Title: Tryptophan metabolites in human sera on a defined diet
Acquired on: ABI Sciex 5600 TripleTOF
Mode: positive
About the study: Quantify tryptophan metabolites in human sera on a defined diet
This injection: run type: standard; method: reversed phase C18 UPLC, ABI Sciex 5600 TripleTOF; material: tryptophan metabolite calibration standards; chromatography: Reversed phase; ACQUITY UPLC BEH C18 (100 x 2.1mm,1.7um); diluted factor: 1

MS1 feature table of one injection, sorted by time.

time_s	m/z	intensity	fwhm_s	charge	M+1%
948	135.130	7.1e1	14	-	-
948	133.113	5.9e1	18	-	-
948	337.200	5.7e1	18	-	-
948	117.946	5.6e1	21	-	-
950	231.106	8.6e1	16	-	-
955	201.100	1.3e2	16	-	-
955	193.108	1.0e2	16	-	-
955	215.114	9.6e1	14	-	-
955	307.262	9.5e1	18	-	-
955	81.075	4.4e1	25	-	-
957	393.259	2.1e2	21	-	-
957	163.130	1.7e2	32	-	-
957	268.135	1.6e2	39	-	-
957	194.138	1.5e2	21	-	-
957	291.191	1.4e2	11	-	-
957	113.143	1.4e2	9	-	-
957	125.975	1.3e2	18	-	-
957	371.366	1.2e2	14	-	-
957	423.309	1.2e2	23	-	-
957	157.099	1.0e2	28	-	-
957	209.142	9.0e1	34	-	-
957	223.120	9.0e1	11	-	-
957	399.360	8.5e1	16	-	-
957	177.075	7.6e1	18	-	-
957	133.040	6.9e1	23	-	-
957	107.060	6.6e1	11	-	-
957	213.208	6.2e1	23	-	-
957	85.002	5.8e1	11	-	-
957	97.110	5.8e1	16	-	-
957	95.057	5.5e1	16	-	-
957	223.136	5.1e1	11	-	-
964	266.200	9.9e1	9	-	-
964	136.087	6.0e1	16	-	-
966	360.369	1.4e2	14	-	-
966	211.129	1.3e2	18	-	-
966	267.302	1.1e2	16	-	-
966	261.143	6.9e1	21	-	-
966	172.118	5.9e1	18	-	-
968	253.137	1.6e2	21	-	-
968	101.974	1.4e2	16	-	-
968	170.109	1.1e2	55	-	-
968	133.942	8.5e1	18	-	-
968	225.137	7.3e1	14	-	-
968	66.038	6.6e1	21	-	-
968	182.104	6.3e1	16	-	-
971	215.150	2.3e2	34	-	-
971	237.137	1.9e2	14	-	-
971	271.149	1.3e2	32	-	-
971	327.121	1.2e2	32	-	-
971	443.388	1.1e2	30	-	-
971	183.121	1.1e2	14	-	-
971	258.127	1.0e2	14	-	-
971	240.121	9.5e1	32	-	-
971	241.129	7.8e1	18	-	-
971	99.958	7.2e1	60	-	-
971	307.191	6.7e1	21	-	-
971	192.162	6.3e1	18	-	-
973	265.136	1.6e2	39	-	-
973	274.201	1.3e2	14	-	-
973	113.070	1.3e2	18	-	-
973	182.981	1.3e2	53	-	-
973	281.281	1.2e2	11	-	-
973	332.157	1.1e2	9	-	-
973	280.196	1.1e2	9	-	-
973	150.042	1.0e2	11	-	-
973	191.126	1.0e2	48	-	-
973	223.122	1.0e2	14	-	-
973	165.108	1.0e2	32	-	-
973	309.242	9.0e1	9	-	-
973	199.189	8.6e1	16	-	-
973	209.102	8.5e1	21	-	-
973	204.161	8.1e1	21	-	-
973	80.950	7.4e1	16	-	-
973	158.097	6.8e1	18	-	-
973	135.093	6.3e1	18	-	-
973	141.997	6.1e1	46	-	-
975	54.037	1.2e2	18	-	-
975	266.184	6.6e1	18	-	-
975	229.132	4.3e1	18	-	-
978	144.997	8.3e1	46	-	-
980	211.135	1.1e2	34	-	-
982	245.109	2.1e2	23	-	-
982	367.221	2.0e2	44	-	-
982	226.978	1.9e2	55	-	-
982	235.233	1.9e2	18	-	-
982	156.136	1.7e2	18	-	-
982	179.126	1.6e2	48	-	-
982	171.165	1.6e2	39	-	-
982	331.254	1.5e2	32	-	-
982	213.174	1.5e2	21	-	-
982	153.106	1.4e2	83	-	-
982	253.172	1.3e2	69	-	-
982	293.173	1.1e2	48	-	-
982	151.144	9.7e1	34	-	-
982	107.094	9.6e1	14	-	-
982	342.141	7.8e1	32	-	-
982	181.141	7.7e1	62	-	-
984	136.075	2.3e2	55	-	-
984	61.044	2.3e2	23	-	-
984	90.515	2.2e2	28	-	-
984	118.097	2.1e2	21	-	-
984	367.347	2.0e2	28	-	-
984	171.119	1.9e2	44	-	-
984	279.128	1.9e2	23	-	-
984	103.965	1.8e2	21	-	-
984	115.104	1.7e2	44	-	-
984	70.996	1.6e2	30	-	-
984	351.348	1.5e2	32	-	-
984	270.311	1.4e2	41	-	-
984	145.969	1.4e2	28	-	-
984	327.219	1.4e2	34	-	-
984	130.978	1.3e2	28	-	-
984	123.066	1.3e2	30	-	-
984	227.160	1.3e2	21	-	-
984	309.204	1.3e2	30	-	-
984	88.119	1.1e2	25	-	-
984	144.011	1.1e2	44	-	-
984	169.103	1.1e2	41	-	-
984	125.976	1.1e2	25	-	-
984	95.093	1.1e2	21	-	-
984	139.089	1.0e2	39	-	-
984	199.192	9.2e1	44	-	-
984	97.073	9.1e1	62	-	-
984	112.967	9.0e1	11	-	-
984	219.131	8.8e1	39	-	-
984	105.964	8.3e1	32	-	-
984	149.074	8.3e1	44	-	-
984	161.030	8.2e1	57	-	-
984	127.088	7.6e1	28	-	-
984	116.153	7.6e1	32	-	-
984	144.081	7.6e1	23	-	-
984	131.130	7.1e1	30	-	-
984	179.162	6.4e1	21	-	-
984	102.963	5.3e1	11	-	-
989	251.210	2.3e2	23	-	-
989	96.969	2.2e2	34	-	-
989	199.116	1.9e2	16	-	-
989	91.062	1.8e2	21	-	-
989	371.150	1.8e2	32	-	-
989	97.962	1.7e2	46	-	-
989	365.185	1.6e2	37	-	-
989	237.138	1.5e2	44	-	-
989	375.340	1.5e2	23	-	-
989	140.002	1.5e2	32	-	-
989	241.137	1.5e2	30	-	-
989	53.847	1.3e2	41	-	-
989	92.044	1.3e2	37	-	-
989	253.209	1.2e2	46	-	-
989	138.990	1.2e2	46	-	-
989	329.310	1.1e2	37	-	-
989	353.238	1.0e2	30	-	-
989	85.001	9.9e1	18	-	-
989	56.015	9.8e1	25	-	-
989	125.997	9.7e1	62	-	-
989	149.108	9.7e1	18	-	-
989	235.123	9.6e1	32	-	-
989	79.027	9.5e1	18	-	-
989	61.011	9.3e1	23	-	-
989	138.141	9.3e1	34	-	-
989	141.010	8.7e1	53	-	-
989	91.512	8.6e1	39	-	-
989	100.084	8.4e1	18	-	-
989	81.076	8.4e1	37	-	-
989	341.197	8.4e1	16	-	-
989	111.091	8.3e1	57	-	-
989	461.392	8.1e1	23	-	-
989	223.092	8.0e1	28	-	-
989	311.217	7.9e1	34	-	-
989	113.044	7.6e1	28	-	-
989	90.984	7.0e1	51	-	-
989	137.128	5.9e1	16	-	-
989	111.054	5.8e1	32	-	-
989	99.052	5.8e1	32	-	-
991	385.232	2.2e2	18	-	-
991	187.081	1.7e2	32	-	-
991	309.170	1.7e2	21	-	-
991	221.179	1.6e2	51	-	-
991	384.374	1.4e2	11	-	-
991	194.140	1.3e2	51	-	-
991	193.106	1.3e2	23	-	-
991	437.404	1.2e2	39	-	-
991	207.162	1.2e2	21	-	-
991	235.157	1.2e2	44	-	-
991	242.150	1.2e2	30	-	-
991	224.097	1.0e2	18	-	-
991	178.143	1.0e2	44	-	-
991	175.166	1.0e2	30	-	-
991	207.198	9.2e1	41	-	-
991	141.105	8.3e1	41	-	-
991	295.155	8.2e1	16	-	-
991	159.130	6.9e1	16	-	-
991	189.077	6.0e1	28	-	-
994	117.970	1.2e2	51	-	-
994	321.282	9.0e1	25	-	-
994	263.192	8.2e1	25	-	-
996	371.274	2.3e2	16	-	-
996	311.186	2.3e2	28	-	-
996	221.140	2.0e2	30	-	-
996	268.137	1.8e2	28	-	-
996	277.211	1.4e2	28	-	-
